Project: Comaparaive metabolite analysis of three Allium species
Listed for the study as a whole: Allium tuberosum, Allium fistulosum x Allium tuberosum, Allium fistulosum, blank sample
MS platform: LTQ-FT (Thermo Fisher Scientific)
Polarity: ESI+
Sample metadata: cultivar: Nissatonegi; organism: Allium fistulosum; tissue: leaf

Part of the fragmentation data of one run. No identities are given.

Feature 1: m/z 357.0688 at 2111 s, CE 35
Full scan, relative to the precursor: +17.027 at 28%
269.0533 : 999; 285.0258 : 958; 324.9342 : 903; 338.3197 : 451; 267.0862 : 263; 268.1355 : 244; 339.2938 : 243; 312.1799 : 218; 311.3803 : 152; 286.6875 : 131; 341.0484 : 114; 313.2122 : 57; 357.0721 : 55; 328.2469 : 43; 315.1522 : 41

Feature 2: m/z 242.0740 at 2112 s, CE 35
225.1619 : 999; 224.1849 : 789; 204.1023 : 444; 218.9465 : 436; 214.1649 : 402; 158.1979 : 386; 221.7951 : 334; 157.1115 : 318; 102.0165 : 305; 228.0894 : 304; 205.8495 : 286; 183.9631 : 246; 186.2228 : 229; 191.8899 : 216; 141.0153 : 198; 139.9185 : 196; 242.0705 : 188; 211.1694 : 173; 113.8874 : 163; 221.1342 : 142; 236.9156 : 140; 118.0730 : 115

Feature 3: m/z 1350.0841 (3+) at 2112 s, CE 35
1642.2374 : 999; 651.7903 : 299; 1632.6071 : 137

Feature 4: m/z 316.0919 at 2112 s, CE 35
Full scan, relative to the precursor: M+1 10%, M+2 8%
297.3047 : 999; 273.0863 : 484; 298.3311 : 460; 301.0254 : 401; 275.1758 : 357; 308.0099 : 266; 283.2231 : 226; 261.0825 : 181; 270.2244 : 180; 274.1550 : 169; 279.0988 : 121; 271.0598 : 114; 296.2875 : 90; 287.9818 : 89; 225.8617 : 83; 212.2467 : 79; 163.2091 : 67; 253.1228 : 67; 132.9939 : 66; 187.0590 : 62; 301.7759 : 60; 90.9398 : 56

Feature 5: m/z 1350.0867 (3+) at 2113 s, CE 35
1642.5087 : 999; 1641.8539 : 235; 652.0524 : 120; 1476.0811 : 115; 1698.7814 : 105; 1476.7728 : 104; 1132.9089 : 66; 765.0560 : 65; 1550.2352 : 61; 1403.5298 : 47; 488.9899 : 44; 1199.0542 : 40

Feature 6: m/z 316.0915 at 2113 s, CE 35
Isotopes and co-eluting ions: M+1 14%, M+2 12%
260.9406 : 999; 274.9034 : 567; 297.3683 : 508; 273.1422 : 482; 280.1827 : 272; 177.0378 : 237; 190.8832 : 199; 279.0897 : 191; 288.1145 : 178; 232.2960 : 159; 292.9599 : 159; 296.2618 : 152; 301.2542 : 151; 211.1025 : 127; 204.2582 : 121; 133.0762 : 117; 270.0580 : 115; 257.3052 : 99; 299.8799 : 93; 186.1553 : 92; 295.3144 : 92; 250.1642 : 86

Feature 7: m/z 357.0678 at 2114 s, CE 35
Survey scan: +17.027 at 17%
269.0573 : 999; 267.1046 : 265; 338.2901 : 252; 339.2214 : 208; 324.9821 : 199; 312.0239 : 185; 285.0916 : 183; 268.0986 : 181; 286.9368 : 125; 341.0493 : 96; 311.2903 : 87; 310.3063 : 72; 283.1729 : 51; 347.6693 : 43; 340.3033 : 41; 342.2196 : 41; 312.9677 : 34

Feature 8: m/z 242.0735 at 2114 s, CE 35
201.0673 : 999; 204.0100 : 516; 210.1467 : 486; 214.0235 : 433; 221.1943 : 378; 224.1817 : 368; 216.1032 : 313; 169.1227 : 202; 218.9939 : 193; 166.0651 : 187; 88.0705 : 184; 96.9163 : 182; 161.2033 : 148; 198.1754 : 130; 212.9610 : 113; 225.8548 : 111; 193.8858 : 109; 205.9097 : 105; 176.1671 : 105; 224.8802 : 102; 223.0653 : 92; 154.9051 : 89

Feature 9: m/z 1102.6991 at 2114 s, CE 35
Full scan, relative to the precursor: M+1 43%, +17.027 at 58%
666.3088 : 999; 665.2521 : 930; 1084.6348 : 544; 1044.3784 : 358; 648.3837 : 304; 647.2909 : 247; 485.3178 : 223; 486.3387 : 204; 607.3544 : 104; 892.5089 : 102; 893.4812 : 97; 1083.5754 : 97; 891.5232 : 77; 608.3311 : 69; 1043.2693 : 61; 339.2797 : 59; 989.3712 : 57; 971.7793 : 56; 745.3673 : 52; 746.2764 : 51; 487.3953 : 50; 971.0870 : 49

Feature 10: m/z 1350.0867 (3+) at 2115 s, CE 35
1642.4816 : 999; 1476.9686 : 287; 1641.7513 : 216; 652.1028 : 136; 1698.7753 : 126; 1132.9143 : 96; 1198.8622 : 84; 765.1611 : 82; 1403.3977 : 59; 1550.4830 : 43; 1476.2448 : 38; 489.0845 : 36; 1780.2137 : 35; 1402.6210 : 35; 1095.1976 : 33; 653.1918 : 32

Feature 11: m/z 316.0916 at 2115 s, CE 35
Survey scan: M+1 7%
297.2917 : 999; 298.3459 : 924; 273.2543 : 777; 260.8686 : 744; 292.6867 : 369; 279.1161 : 313; 304.2712 : 305; 301.1678 : 283; 250.2252 : 225; 274.1680 : 217; 242.0221 : 160; 135.1550 : 156; 272.0450 : 148; 280.1248 : 148; 274.9190 : 145; 288.2265 : 129; 237.1382 : 105; 296.1102 : 102; 299.9887 : 101; 189.1065 : 100; 269.7044 : 92; 217.7537 : 87

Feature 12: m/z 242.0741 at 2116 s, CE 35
224.0834 : 999; 214.2038 : 328; 201.0584 : 295; 204.0232 : 288; 233.1387 : 254; 202.0785 : 252; 235.1504 : 248; 207.1181 : 222; 168.1109 : 177; 184.1273 : 158; 178.1518 : 131; 149.1509 : 130; 205.1075 : 127; 196.0879 : 118; 182.0225 : 117; 197.9108 : 111; 157.0557 : 104; 196.9748 : 95; 149.8834 : 89; 80.9460 : 81; 101.9787 : 76; 140.1740 : 67

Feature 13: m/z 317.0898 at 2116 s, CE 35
298.3119 : 999; 271.1974 : 340; 299.3564 : 174; 261.1773 : 163; 272.9980 : 148; 309.0554 : 148; 131.0952 : 142; 251.2208 : 112; 253.0673 : 102; 213.1632 : 88; 300.7715 : 69; 216.9681 : 67; 226.8260 : 66; 275.0324 : 56; 276.3221 : 55; 245.1797 : 53; 263.2206 : 48; 147.1834 : 47; 305.9601 : 45; 295.8933 : 40; 163.0477 : 39; 281.0816 : 39

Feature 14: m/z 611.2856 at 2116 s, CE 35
449.1941 : 999; 398.2238 : 963; 397.2314 : 438; 448.1624 : 383; 578.2350 : 327; 450.2394 : 185; 399.2587 : 151; 437.1745 : 143; 366.2366 : 135; 195.0551 : 121; 369.1901 : 109; 579.3341 : 106; 236.0832 : 72; 436.1518 : 63; 368.2913 : 60; 593.2325 : 59; 365.2295 : 56; 196.1117 : 51; 592.3186 : 51; 367.2424 : 35

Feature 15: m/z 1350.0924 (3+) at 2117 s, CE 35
1642.5824 : 999; 1641.9379 : 421; 1476.5082 : 271; 652.0192 : 130; 1477.1670 : 93; 1698.6970 : 91; 1132.9343 : 91; 765.1093 : 68; 1699.3170 : 55; 489.2038 : 41; 1780.4418 : 38; 1095.3838 : 38; 1594.0012 : 37; 1403.5192 : 32

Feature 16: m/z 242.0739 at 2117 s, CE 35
200.8312 : 999; 214.1217 : 989; 224.0071 : 759; 178.1112 : 565; 220.7991 : 544; 168.0322 : 495; 206.1793 : 486; 225.1216 : 421; 234.7738 : 328; 204.0527 : 285; 228.0073 : 282; 196.0577 : 279; 211.1720 : 267; 140.1256 : 253; 182.2113 : 227; 170.0299 : 222; 199.9537 : 195; 212.2473 : 175; 175.9858 : 172; 197.9405 : 166; 213.1889 : 156; 226.1357 : 156

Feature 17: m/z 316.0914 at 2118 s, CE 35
298.2916 : 999; 261.1032 : 739; 297.3725 : 597; 288.0460 : 546; 279.1057 : 415; 273.1383 : 217; 261.9099 : 203; 272.2269 : 197; 286.2552 : 181; 250.2435 : 180; 270.1660 : 180; 304.2028 : 178; 289.2858 : 152; 275.1714 : 149; 216.0049 : 124; 256.1360 : 123; 116.9808 : 121; 308.1379 : 117; 224.2594 : 107; 296.0475 : 105; 217.1885 : 100; 204.8981 : 99

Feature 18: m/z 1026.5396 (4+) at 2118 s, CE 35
997.1024 : 999; 990.6993 : 505; 992.7802 : 480; 968.7758 : 360; 988.1104 : 250; 1113.7190 : 218; 1199.0150 : 213; 1064.4335 : 208; 938.2566 : 196; 881.8534 : 161; 991.7192 : 161; 803.9352 : 160; 1199.7606 : 147; 939.0208 : 145; 1061.8090 : 139; 1011.0919 : 120; 1170.5187 : 109; 989.2278 : 102; 853.8031 : 100; 789.9871 : 96; 1248.3367 : 93; 1055.6350 : 92

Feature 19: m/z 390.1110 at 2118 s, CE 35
308.0400 : 999; 372.3052 : 506; 349.0391 : 432; 375.1537 : 273; 322.1031 : 265; 371.2405 : 168; 373.7225 : 157; 376.0049 : 144; 346.0826 : 139; 330.1566 : 111; 261.2504 : 100; 331.8919 : 99; 325.2234 : 90; 321.3230 : 89; 301.3276 : 89; 345.2604 : 81; 358.3188 : 79; 317.2752 : 77; 286.1522 : 75; 326.2505 : 74; 252.1556 : 66; 355.7918 : 60

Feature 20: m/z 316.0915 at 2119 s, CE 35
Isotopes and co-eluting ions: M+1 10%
261.0052 : 999; 297.2139 : 616; 298.3254 : 581; 273.1780 : 187; 279.1956 : 181; 308.2170 : 151; 287.9661 : 148; 282.9567 : 122; 274.9903 : 122; 242.2783 : 117; 274.1183 : 115; 307.0078 : 111; 157.0884 : 110; 280.2096 : 89; 165.0719 : 80; 202.7592 : 77; 197.0212 : 76; 300.1953 : 75; 310.6911 : 73; 289.9010 : 65; 162.1342 : 63; 106.1214 : 63

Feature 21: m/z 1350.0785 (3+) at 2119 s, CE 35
1642.2633 : 999; 1643.0953 : 258; 1476.5862 : 229; 651.9973 : 124; 1132.8042 : 86; 1698.6815 : 77; 1403.4406 : 65; 765.1410 : 54; 488.9664 : 52; 1780.4022 : 45; 1477.3739 : 44; 1699.3964 : 41; 1633.6132 : 40; 1550.2882 : 33; 1243.4561 : 31

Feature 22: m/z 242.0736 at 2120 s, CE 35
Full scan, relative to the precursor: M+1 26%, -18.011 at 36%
224.2833 : 999; 204.0288 : 795; 205.9785 : 481; 214.0832 : 468; 225.2111 : 373; 201.0444 : 301; 178.0686 : 268; 234.8651 : 254; 195.9436 : 225; 157.0706 : 199; 197.1839 : 167; 198.1486 : 166; 121.0591 : 154; 181.1682 : 138; 130.1533 : 137; 172.8729 : 116; 205.0409 : 105; 185.1075 : 96; 107.1430 : 96; 169.1782 : 92; 199.1676 : 91; 135.9120 : 83

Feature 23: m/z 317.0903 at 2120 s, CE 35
298.2210 : 999; 280.2500 : 474; 299.3077 : 192; 131.0655 : 171; 300.6927 : 134; 113.1164 : 127; 260.9285 : 120; 309.1256 : 111; 239.2116 : 88; 257.1581 : 83; 273.0190 : 75; 219.1480 : 73; 262.1989 : 73; 270.9180 : 72; 253.1154 : 69; 284.9997 : 67; 278.8937 : 62; 274.1882 : 57; 288.2391 : 49; 275.2961 : 46; 221.1489 : 44; 277.1601 : 42

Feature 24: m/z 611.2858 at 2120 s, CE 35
398.2863 : 999; 449.2186 : 963; 397.2899 : 440; 448.2272 : 437; 578.2452 : 326; 450.3041 : 181; 399.2838 : 170; 195.0847 : 155; 437.2664 : 139; 369.2166 : 131; 366.2753 : 127; 436.1647 : 84; 579.3079 : 75; 593.2389 : 66; 236.1865 : 64; 365.2181 : 63; 196.0957 : 55; 592.4305 : 54; 368.2668 : 48; 237.1721 : 32; 367.3702 : 31

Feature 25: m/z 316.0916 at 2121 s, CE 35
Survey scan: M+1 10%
261.0062 : 999; 297.1976 : 892; 273.0469 : 867; 297.9611 : 807; 274.9181 : 437; 287.1598 : 399; 307.2846 : 264; 271.0843 : 253; 251.2384 : 231; 272.1674 : 216; 279.2989 : 195; 289.2643 : 194; 262.8970 : 186; 133.0838 : 173; 212.8689 : 157; 287.9712 : 130; 264.8622 : 125; 308.1548 : 118; 259.2419 : 99; 216.2419 : 99; 243.1052 : 96; 257.8860 : 91

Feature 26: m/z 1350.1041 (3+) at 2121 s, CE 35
1642.2437 : 999; 1642.9462 : 325; 1476.7755 : 209; 652.0873 : 139; 1699.1774 : 95; 765.2170 : 77; 1199.0018 : 57; 1078.2915 : 49; 1402.8124 : 47; 1550.1422 : 47; 1641.5690 : 43; 1593.9720 : 42; 1476.1552 : 39; 489.2013 : 39; 1643.7657 : 37; 1133.0894 : 35; 1403.6847 : 34; 1477.4613 : 32; 1286.0105 : 30; 1243.2197 : 30

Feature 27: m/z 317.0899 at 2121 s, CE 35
298.3255 : 999; 131.1399 : 256; 280.3391 : 232; 260.9081 : 201; 299.3396 : 200; 289.0400 : 92; 262.2639 : 81; 274.1520 : 78; 304.9982 : 76; 309.0557 : 76; 253.1663 : 63; 272.7146 : 57; 297.2698 : 46; 286.8795 : 45; 279.1427 : 42; 288.0430 : 40; 163.1554 : 40; 234.7799 : 37; 189.1386 : 34; 278.1759 : 33; 233.1329 : 32

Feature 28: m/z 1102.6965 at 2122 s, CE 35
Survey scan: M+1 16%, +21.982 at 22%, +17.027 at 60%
665.2892 : 999; 666.2693 : 608; 647.2946 : 303; 1084.6060 : 242; 1083.4985 : 199; 648.3438 : 196; 486.2111 : 166; 1044.4484 : 165; 485.2599 : 159; 1043.3440 : 100; 607.2844 : 99; 608.2446 : 87; 892.2522 : 80; 339.1778 : 72; 514.1689 : 60; 893.1412 : 54; 391.4041 : 49; 891.3430 : 49; 504.1968 : 48; 632.4085 : 46; 989.4590 : 45; 988.5535 : 44

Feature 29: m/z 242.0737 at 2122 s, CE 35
224.2075 : 999; 206.0464 : 627; 221.2347 : 563; 200.9063 : 522; 203.9656 : 468; 200.1615 : 336; 214.0970 : 308; 178.0661 : 292; 109.1321 : 200; 188.1767 : 190; 207.2507 : 184; 196.1103 : 176; 198.9149 : 156; 159.1288 : 153; 185.8546 : 152; 82.9521 : 137; 167.9237 : 132; 198.0009 : 128; 204.8416 : 127; 111.1252 : 124; 81.0899 : 118; 97.0351 : 117

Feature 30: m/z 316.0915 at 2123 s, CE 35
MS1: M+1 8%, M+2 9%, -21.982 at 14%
308.3124 : 999; 297.2205 : 974; 298.2276 : 820; 261.0446 : 622; 255.0558 : 531; 273.0642 : 393; 279.0797 : 381; 275.0201 : 374; 270.2512 : 335; 280.2407 : 307; 287.2151 : 239; 281.3035 : 206; 299.0263 : 205; 177.1197 : 178; 147.0351 : 175; 295.9085 : 160; 133.0192 : 156; 249.1393 : 150; 238.9543 : 142; 288.1643 : 140; 295.1006 : 132; 257.0842 : 126

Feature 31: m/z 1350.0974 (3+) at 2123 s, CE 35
1642.4327 : 999; 1476.6755 : 237; 1643.1522 : 186; 651.9689 : 115; 1641.7524 : 110; 1699.2581 : 100; 1132.9426 : 95; 1095.3884 : 67; 1402.8688 : 64; 1199.0769 : 64; 1477.4342 : 57; 489.1041 : 55; 1698.4808 : 49; 1643.8568 : 47; 653.1062 : 45; 1078.0740 : 45; 764.9447 : 38; 1633.8776 : 36; 1403.7867 : 30

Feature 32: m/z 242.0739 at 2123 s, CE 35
224.1388 : 999; 225.0677 : 841; 201.0200 : 516; 206.1310 : 463; 203.9426 : 370; 199.1182 : 299; 223.2096 : 226; 226.8017 : 220; 213.0264 : 172; 200.0528 : 163; 204.9971 : 162; 196.8521 : 152; 170.0730 : 151; 178.0907 : 145; 162.1193 : 128; 226.1586 : 122; 148.1268 : 116; 128.0946 : 115; 175.7991 : 112; 221.2563 : 101; 196.0806 : 99; 167.9839 : 82

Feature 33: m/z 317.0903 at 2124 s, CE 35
298.2314 : 999; 280.3061 : 390; 131.1399 : 193; 299.3168 : 160; 281.3259 : 132; 233.2590 : 130; 271.3184 : 125; 288.9305 : 109; 274.1433 : 88; 275.9057 : 74; 113.0890 : 74; 300.9994 : 70; 307.9518 : 70; 212.1303 : 69; 261.8374 : 64; 289.9495 : 58; 220.8430 : 58; 195.1237 : 49; 226.9126 : 48; 294.9913 : 41; 245.0568 : 40; 276.9310 : 40

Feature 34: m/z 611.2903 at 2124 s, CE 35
398.2860 : 999; 449.2271 : 986; 397.2441 : 399; 448.2173 : 391; 578.2277 : 280; 450.2095 : 178; 399.2592 : 139; 195.0780 : 138; 437.1678 : 123; 366.2244 : 107; 369.2273 : 81; 579.3231 : 81; 368.2153 : 67; 436.1903 : 62; 365.1902 : 58; 593.2293 : 56; 196.1539 : 56; 236.1270 : 43; 237.2286 : 39; 592.4144 : 38; 367.2789 : 36

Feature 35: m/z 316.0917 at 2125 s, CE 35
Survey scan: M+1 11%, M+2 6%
261.0744 : 999; 297.2364 : 926; 274.7263 : 809; 298.2363 : 747; 279.2365 : 355; 273.2690 : 249; 280.1780 : 232; 121.0786 : 191; 258.0964 : 187; 266.1495 : 183; 260.1772 : 178; 241.1630 : 172; 129.0801 : 152; 301.0957 : 139; 289.0844 : 123; 311.0818 : 102; 232.1103 : 94; 144.9886 : 90; 228.1060 : 88; 229.1461 : 86; 217.0678 : 86; 242.1491 : 81

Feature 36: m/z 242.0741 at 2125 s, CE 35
200.9641 : 999; 224.1465 : 701; 178.1905 : 479; 225.2672 : 467; 207.0488 : 304; 155.1348 : 246; 222.9785 : 162; 214.0718 : 155; 106.0371 : 150; 186.0852 : 138; 172.8967 : 129; 206.1977 : 104; 197.2166 : 103; 107.0106 : 101; 208.9993 : 96; 181.9850 : 85; 199.2558 : 82; 230.1145 : 80; 100.0444 : 78; 182.9812 : 71; 102.1012 : 68; 140.0735 : 57

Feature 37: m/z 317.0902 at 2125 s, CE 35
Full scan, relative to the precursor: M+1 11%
298.3070 : 999; 280.3112 : 405; 299.3124 : 340; 131.0809 : 310; 273.2494 : 226; 260.9122 : 218; 271.1570 : 215; 227.0712 : 163; 219.1066 : 103; 169.0480 : 97; 135.1142 : 87; 301.2377 : 72; 275.9106 : 68; 262.0771 : 52; 151.0220 : 51; 247.1106 : 51; 279.0567 : 50; 237.0615 : 47; 302.0559 : 46; 220.8282 : 46; 204.1350 : 46; 136.9932 : 45

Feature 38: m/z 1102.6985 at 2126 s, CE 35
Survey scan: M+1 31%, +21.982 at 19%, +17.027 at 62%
666.3328 : 999; 665.2819 : 932; 1084.4668 : 526; 1044.5073 : 283; 648.3043 : 275; 647.3575 : 244; 485.2583 : 208; 486.2461 : 205; 892.4697 : 152; 607.3019 : 103; 971.6051 : 98; 487.2054 : 92; 391.1449 : 78; 989.4009 : 77; 608.4369 : 65; 339.1597 : 64; 504.1052 : 59; 891.2963 : 43; 893.4438 : 42; 835.2826 : 40; 372.0358 : 39; 340.1802 : 38

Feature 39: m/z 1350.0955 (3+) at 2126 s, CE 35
1642.4529 : 999; 1698.9257 : 135; 1476.5502 : 134; 651.9865 : 80; 1641.6521 : 78; 1402.9463 : 66; 765.0277 : 56; 488.9709 : 45

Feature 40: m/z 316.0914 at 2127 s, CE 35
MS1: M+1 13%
261.0279 : 999; 298.1500 : 604; 297.2491 : 420; 308.1713 : 338; 287.1764 : 314; 288.0604 : 305; 273.0852 : 298; 272.0067 : 234; 275.0469 : 212; 293.9212 : 157; 248.7280 : 153; 250.2961 : 149; 280.2794 : 145; 259.2696 : 140; 175.0792 : 130; 213.8430 : 99; 270.8441 : 92; 242.2462 : 78; 203.1129 : 78; 149.0878 : 75; 284.3092 : 72; 251.9612 : 69

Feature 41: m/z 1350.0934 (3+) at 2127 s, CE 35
1642.3395 : 999; 1476.5153 : 228; 1641.6248 : 123; 652.1156 : 105; 1698.7400 : 78; 1403.0177 : 72; 1132.7738 : 55; 1198.8413 : 47; 765.1041 : 45; 489.0898 : 34

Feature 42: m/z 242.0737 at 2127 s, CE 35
224.1958 : 999; 225.2771 : 994; 201.1305 : 539; 197.9816 : 432; 214.1278 : 357; 130.0671 : 303; 172.1335 : 278; 204.0448 : 274; 232.7691 : 261; 167.2062 : 249; 168.0833 : 246; 228.0650 : 227; 166.0987 : 226; 206.0153 : 225; 178.1284 : 225; 183.2119 : 201; 158.2084 : 172; 213.1375 : 153; 229.9674 : 129; 208.9736 : 117; 212.1801 : 110; 122.9224 : 92

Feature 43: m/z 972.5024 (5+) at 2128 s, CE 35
1463.3770 : 999; 1296.8138 : 962; 1112.7715 : 881; 1132.3503 : 781; 1296.0273 : 767; 1370.4286 : 670; 595.5558 : 549; 901.6970 : 519; 1168.2941 : 495; 1369.6307 : 474; 1167.4291 : 445; 1462.5948 : 400; 1184.1365 : 325; 1196.6494 : 286; 753.1642 : 286; 639.0123 : 283; 948.9128 : 258; 949.7043 : 254; 707.1985 : 246; 636.9390 : 228; 1108.7952 : 216; 601.4868 : 204

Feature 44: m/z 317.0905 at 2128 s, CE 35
298.2402 : 999; 280.2802 : 433; 131.0977 : 427; 260.8812 : 245; 262.1563 : 191; 273.0754 : 154; 299.2744 : 151; 271.2751 : 142; 263.2156 : 126; 274.1512 : 108; 253.1400 : 105; 113.0399 : 100; 109.1003 : 92; 227.0405 : 78; 247.3131 : 71; 258.7751 : 70; 305.8549 : 65; 233.0847 : 58; 212.0602 : 57; 276.1077 : 50; 120.1108 : 41; 289.0474 : 36

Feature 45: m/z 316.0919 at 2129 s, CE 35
260.9599 : 999; 273.1665 : 933; 274.0231 : 835; 275.1049 : 649; 306.8243 : 645; 256.0935 : 601; 300.1374 : 497; 288.0186 : 438; 309.0537 : 363; 204.0921 : 327; 135.0974 : 301; 292.8592 : 274; 181.1328 : 260; 269.9795 : 252; 279.2677 : 247; 213.1133 : 240; 289.0552 : 225; 265.0375 : 178; 259.8810 : 177; 300.8999 : 171; 189.0538 : 160; 250.2098 : 151

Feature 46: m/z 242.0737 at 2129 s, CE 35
225.1127 : 999; 201.2075 : 361; 224.2536 : 328; 206.0185 : 286; 203.9807 : 277; 178.1241 : 241; 221.2004 : 202; 218.8838 : 136; 196.1296 : 126; 223.2432 : 98; 168.1242 : 83; 181.7990 : 69; 233.1434 : 53; 141.0977 : 51; 143.1653 : 46; 198.1899 : 36; 155.0934 : 35; 97.1317 : 34

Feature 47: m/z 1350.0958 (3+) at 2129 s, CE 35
901.9861 : 999; 765.2542 : 470; 1767.0004 : 447

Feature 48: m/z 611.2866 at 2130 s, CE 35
398.2175 : 999; 449.2158 : 984; 397.2328 : 439; 448.1740 : 435; 578.2192 : 352; 450.2952 : 184; 437.1659 : 155; 399.2547 : 152; 195.1109 : 116; 366.2089 : 115; 369.1587 : 93; 579.2957 : 83; 593.1644 : 81; 436.1744 : 67; 196.2030 : 64; 368.1880 : 62; 236.1072 : 56; 365.3086 : 54; 237.1591 : 43; 367.1609 : 40; 592.2949 : 39

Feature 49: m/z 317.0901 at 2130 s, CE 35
298.2310 : 999; 280.3047 : 503; 131.1727 : 487; 261.0936 : 414; 271.0314 : 251; 275.8040 : 208; 299.2521 : 207; 113.0607 : 186; 273.0602 : 162; 262.0161 : 144; 253.1727 : 127; 256.2335 : 109; 274.2283 : 88; 234.9331 : 81; 278.8926 : 76; 301.0579 : 66; 204.9968 : 65; 236.9418 : 59; 285.2742 : 58; 308.3788 : 57; 263.1390 : 52; 289.9930 : 51

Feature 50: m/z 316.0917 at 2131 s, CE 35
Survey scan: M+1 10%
298.2777 : 999; 261.0536 : 922; 273.0571 : 818; 288.1153 : 589; 177.2215 : 366; 299.9036 : 245; 286.7200 : 230; 280.2988 : 222; 283.0329 : 217; 245.2704 : 206; 222.0089 : 190; 268.7360 : 175; 301.2916 : 172; 117.0637 : 159; 293.9240 : 142; 293.0457 : 140; 276.9868 : 137; 307.7218 : 128; 133.1227 : 112; 203.1968 : 111; 250.1493 : 103; 216.2450 : 98

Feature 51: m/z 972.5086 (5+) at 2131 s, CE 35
1296.7798 : 999; 1370.3230 : 798; 1463.4595 : 690; 1295.8912 : 553; 1369.4640 : 515; 1167.6353 : 460; 707.2978 : 450; 901.6536 : 443; 1462.4781 : 415; 1132.7231 : 411; 595.4156 : 411; 1112.9268 : 396; 1168.4060 : 349; 1108.3475 : 320; 1131.8844 : 287; 639.2487 : 283; 948.9177 : 267; 1196.8550 : 242; 1183.7781 : 229; 809.5414 : 196; 910.6050 : 186; 601.4035 : 184

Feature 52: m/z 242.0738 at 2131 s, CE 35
223.2614 : 999; 201.0882 : 875; 206.1730 : 839; 178.1290 : 802; 204.1033 : 759; 224.2829 : 703; 219.0360 : 648; 221.2546 : 617; 182.1145 : 593; 214.0695 : 439; 198.1507 : 275; 157.1987 : 258; 196.0079 : 241; 233.2947 : 240; 158.1656 : 237; 166.0610 : 234; 227.1829 : 209; 169.8685 : 197; 228.2892 : 194; 96.0818 : 186; 176.1520 : 144; 139.8524 : 138

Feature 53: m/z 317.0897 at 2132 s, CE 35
298.2469 : 999; 131.1015 : 742; 271.1340 : 385; 261.0239 : 319; 227.0716 : 231; 277.0216 : 196; 273.0450 : 185; 262.2328 : 183; 299.1871 : 144; 263.1306 : 128; 289.3546 : 128; 129.0818 : 123; 301.0546 : 121; 253.1328 : 119; 286.1371 : 102; 276.1225 : 89; 308.2086 : 88; 251.3051 : 80; 187.1559 : 66; 135.0309 : 66; 245.1149 : 63; 281.3419 : 60

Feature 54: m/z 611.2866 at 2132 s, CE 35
449.1992 : 999; 398.2343 : 985; 397.2468 : 441; 448.1712 : 416; 578.2614 : 308; 450.2947 : 171; 399.1953 : 171; 437.1654 : 151; 195.0570 : 147; 366.2112 : 129; 369.1502 : 104; 579.2765 : 104; 196.1046 : 77; 593.1908 : 63; 436.1897 : 62; 236.1285 : 58; 365.2535 : 52; 592.3049 : 52; 368.1166 : 46; 367.1624 : 42; 237.1963 : 39; 435.2800 : 38

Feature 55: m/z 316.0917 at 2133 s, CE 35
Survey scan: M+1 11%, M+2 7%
261.0358 : 999; 298.3256 : 753; 273.1927 : 644; 274.9588 : 536; 301.3697 : 268; 302.9158 : 256; 295.8311 : 233; 270.0519 : 223; 253.0666 : 160; 249.0367 : 131; 288.2474 : 105; 221.9231 : 101; 186.1362 : 92; 202.1768 : 92; 279.2195 : 91; 176.1608 : 90; 222.8355 : 89; 177.1460 : 89; 243.1584 : 85; 271.9332 : 82; 158.9678 : 80; 287.3558 : 76

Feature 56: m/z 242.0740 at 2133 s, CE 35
224.0178 : 999; 203.9929 : 367; 225.0463 : 340; 178.1385 : 330; 200.8317 : 310; 166.0695 : 125; 140.0980 : 123; 189.2353 : 120; 195.9082 : 111; 130.0251 : 98; 169.9093 : 97; 164.0478 : 90; 138.1144 : 85; 219.2340 : 85; 184.0530 : 79; 208.1397 : 78; 210.1625 : 77; 168.8742 : 75; 199.0778 : 74; 221.1762 : 66; 159.8855 : 62; 187.1497 : 49

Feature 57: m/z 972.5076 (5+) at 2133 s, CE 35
1369.8988 : 999; 1296.8632 : 940; 1295.9991 : 896; 1462.9733 : 876; 1132.3096 : 666; 901.7059 : 475; 1463.9247 : 456; 1167.4612 : 447; 595.5870 : 444; 1112.8401 : 400; 1168.3855 : 342; 639.2213 : 326; 1370.8165 : 309; 707.0356 : 301; 1108.3972 : 289; 601.4249 : 287; 876.6562 : 287; 1173.8101 : 234; 1183.9680 : 220; 1133.0170 : 214; 1196.9955 : 210; 753.1078 : 201

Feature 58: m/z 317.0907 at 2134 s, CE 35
298.2394 : 999; 131.0190 : 766; 260.9622 : 382; 253.2070 : 255; 281.2987 : 251; 271.2024 : 241; 299.1522 : 223; 289.2573 : 201; 227.0411 : 194; 273.2147 : 186; 113.0363 : 179; 259.1765 : 155; 262.2203 : 151; 102.0630 : 117; 128.9403 : 115; 307.9843 : 108; 169.2143 : 106; 279.0084 : 96; 175.0164 : 88; 245.1893 : 84; 195.0481 : 83; 219.1291 : 81

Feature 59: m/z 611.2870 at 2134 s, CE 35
398.2785 : 999; 449.2200 : 996; 397.2582 : 445; 448.2111 : 393; 578.1722 : 278; 450.2408 : 227; 399.2972 : 173; 195.0976 : 164; 366.2424 : 124; 437.1916 : 123; 369.2335 : 115; 579.2244 : 98; 593.1989 : 70; 436.3137 : 68; 196.1834 : 66; 365.2714 : 64; 236.1337 : 62; 368.2670 : 49; 237.2193 : 46; 592.3508 : 44; 367.2885 : 32

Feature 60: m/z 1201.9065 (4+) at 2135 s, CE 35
1465.7125 : 999; 1748.4139 : 778; 1543.6458 : 679; 1349.4257 : 637; 1427.3563 : 602; 646.3823 : 522; 953.1913 : 470; 1486.8273 : 466; 426.9515 : 442; 760.5217 : 440; 1297.5242 : 410; 1003.3058 : 381; 827.4965 : 357; 1039.3025 : 327; 1294.1116 : 324; 1022.3292 : 314; 1246.6116 : 311; 1165.6733 : 290; 1127.0518 : 282; 1184.8876 : 281; 967.5599 : 270; 1071.4392 : 266
